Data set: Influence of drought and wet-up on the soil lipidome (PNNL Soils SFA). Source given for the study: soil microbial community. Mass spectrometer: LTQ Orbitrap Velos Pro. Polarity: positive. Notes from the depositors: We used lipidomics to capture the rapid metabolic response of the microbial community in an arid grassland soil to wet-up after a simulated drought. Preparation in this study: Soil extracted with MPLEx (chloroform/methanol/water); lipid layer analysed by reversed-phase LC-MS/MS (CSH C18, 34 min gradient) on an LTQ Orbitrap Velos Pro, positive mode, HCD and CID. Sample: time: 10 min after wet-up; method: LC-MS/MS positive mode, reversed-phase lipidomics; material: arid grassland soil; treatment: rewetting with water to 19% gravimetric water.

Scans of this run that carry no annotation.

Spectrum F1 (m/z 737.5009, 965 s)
719.6137:100
718.6951:47
701.5723:12
596.5281:11
720.6160:9
679.5457:6
647.6596:6
623.5374:5
691.6465:5
700.6461:5

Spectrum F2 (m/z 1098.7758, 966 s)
661.4221:100
675.4272:64
643.3964:44
1080.9308:41
657.4407:21
766.8179:14
898.8526:8
933.8975:7
592.4772:7
625.4474:6

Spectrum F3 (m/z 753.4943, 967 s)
735.6111:100
708.6081:37
734.6685:36
707.6505:13
736.4404:8
514.4786:8
717.7149:6
411.4169:6
441.3180:5
649.6727:5

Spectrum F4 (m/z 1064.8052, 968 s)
1046.8430:100
641.5164:44
1047.8298:21
1029.0063:14
627.4601:11
623.4527:6
1020.8196:6
928.6821:5
650.4144:4
926.7297:4

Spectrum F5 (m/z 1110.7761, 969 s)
661.4176:100
643.4141:40
1092.7476:19
1052.8617:7
592.3984:6
625.4677:4
945.7345:4
647.4263:4
927.6854:3
629.4863:2

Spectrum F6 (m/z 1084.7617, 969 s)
661.3889:100
643.4088:43
647.3883:40
1066.7700:34
1084.7714:20
629.4091:19
625.4265:5
919.7621:4
592.4470:3
611.3589:3

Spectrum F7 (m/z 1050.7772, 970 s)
627.4130:100
609.3909:40
1032.8098:30
919.6716:6
558.4675:6
591.4589:4
645.4176:4
901.7821:3

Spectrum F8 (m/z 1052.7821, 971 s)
628.4352:100
629.4271:75
1034.7437:50
627.4342:45
610.4228:38
611.4319:30
609.4329:20
921.7549:6
592.4844:5
560.3619:3

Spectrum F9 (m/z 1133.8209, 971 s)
1115.8550:100
986.7476:17
1097.8738:16
1089.8905:16
968.8438:12

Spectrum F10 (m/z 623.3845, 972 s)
567.3130:100
511.2564:12
605.5134:10
568.0337:4
604.7161:3

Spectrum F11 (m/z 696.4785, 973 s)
678.7162:100
679.5068:77
640.4350:47
648.4558:37
677.6428:18
639.5131:9
660.6657:8
367.3049:5
584.4317:5
622.5832:3

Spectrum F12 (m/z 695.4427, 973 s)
639.4004:100
647.4172:65
677.5950:54
676.7253:19
583.3369:11
621.4559:9
367.2912:7
678.4911:4
603.5356:4
637.6503:4

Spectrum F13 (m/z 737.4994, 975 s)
582.5709:100
719.6351:93
718.7222:39
596.5339:35
701.7021:14
595.5664:12
227.1529:11
255.2074:10
720.5112:9
679.6656:6

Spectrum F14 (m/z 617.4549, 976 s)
549.4128:100
599.4417:19
493.3503:13
481.3533:11
409.3307:10
425.3114:7
533.4469:4
550.0703:4
353.3513:3
547.5656:3

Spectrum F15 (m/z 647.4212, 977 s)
591.4132:100
629.5475:73
535.3026:60
479.2844:52
628.6790:21
423.2308:11
536.4423:8
605.6295:7
379.3984:6
611.6789:6

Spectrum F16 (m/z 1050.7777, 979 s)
627.4190:100
609.4349:35
1032.7490:23
919.7050:5
901.7762:5
558.4955:4
645.5208:2
591.4460:2
1033.4318:2

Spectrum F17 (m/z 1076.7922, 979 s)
609.3958:100
519.4148:76
604.5049:56
591.3845:53
296.1961:39
422.3986:37
314.2065:33
397.2440:33
450.3944:29
201.1233:28

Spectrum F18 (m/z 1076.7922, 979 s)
627.4022:100
609.3994:45
1058.8086:27
945.7749:7
558.3859:6
591.4632:4
645.5157:3
927.7546:2

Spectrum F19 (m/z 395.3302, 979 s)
395.3334:100
377.3198:25
311.2366:15
293.2257:10
159.1166:9
145.1011:8
95.0851:7
109.1009:7
147.1167:6
269.2258:6

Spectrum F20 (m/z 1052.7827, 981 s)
628.4915:100
629.4739:71
1034.8173:62
627.4991:47
610.4504:37
611.4677:28
609.4781:20
559.5552:5
558.5507:5
592.5792:5

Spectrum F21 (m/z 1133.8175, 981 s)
1076.7963:100
627.4260:25
609.5240:3
1116.8933:3
1058.8729:2
1077.5907:2

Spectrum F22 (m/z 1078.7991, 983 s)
628.4526:100
629.4657:73
1060.8071:56
627.4462:54
610.4434:48
611.4625:29
609.3918:20
947.8928:7
559.4709:6
592.4062:5

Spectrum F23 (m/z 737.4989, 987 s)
719.6125:100
582.5355:57
718.6623:40
679.5666:22
596.5228:15
701.6444:14
380.3292:10
720.6208:7
595.4832:6
691.6141:5

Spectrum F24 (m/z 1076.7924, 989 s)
627.4119:100
609.4734:43
1058.8099:32
945.7794:7
591.4041:5
558.3281:4
628.0266:3
927.6595:3
745.6727:3
496.3151:3

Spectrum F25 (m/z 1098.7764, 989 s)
661.4512:100
643.4470:45
1080.8956:28
675.4721:24
657.4360:12
625.4391:5
933.8084:5
592.4998:4
985.9664:3

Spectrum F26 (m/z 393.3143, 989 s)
268.1146:100
375.3224:34
267.1387:31
269.1285:30
335.2462:29
309.1696:14
283.1836:10
251.1363:8
199.0447:8
323.2773:7

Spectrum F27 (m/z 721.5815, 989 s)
608.4715:100
590.5036:13
245.1509:12
703.5750:11
477.4055:8
358.2400:8
693.5927:4
721.5907:3
609.1674:3
227.1436:3

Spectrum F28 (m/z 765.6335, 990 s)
605.5613:100
436.4145:26
723.6245:23
623.5717:23
376.3934:13
435.4306:11
765.6348:10
439.4253:8
481.4357:7
647.5718:4

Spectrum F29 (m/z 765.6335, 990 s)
647.6019:100
665.6140:60
723.6573:42
747.6763:41
629.5853:21
605.6354:11
747.0405:6
705.6420:4

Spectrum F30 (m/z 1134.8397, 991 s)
1076.8135:100
627.4373:24
1116.9155:5
609.4662:4
1058.9008:3
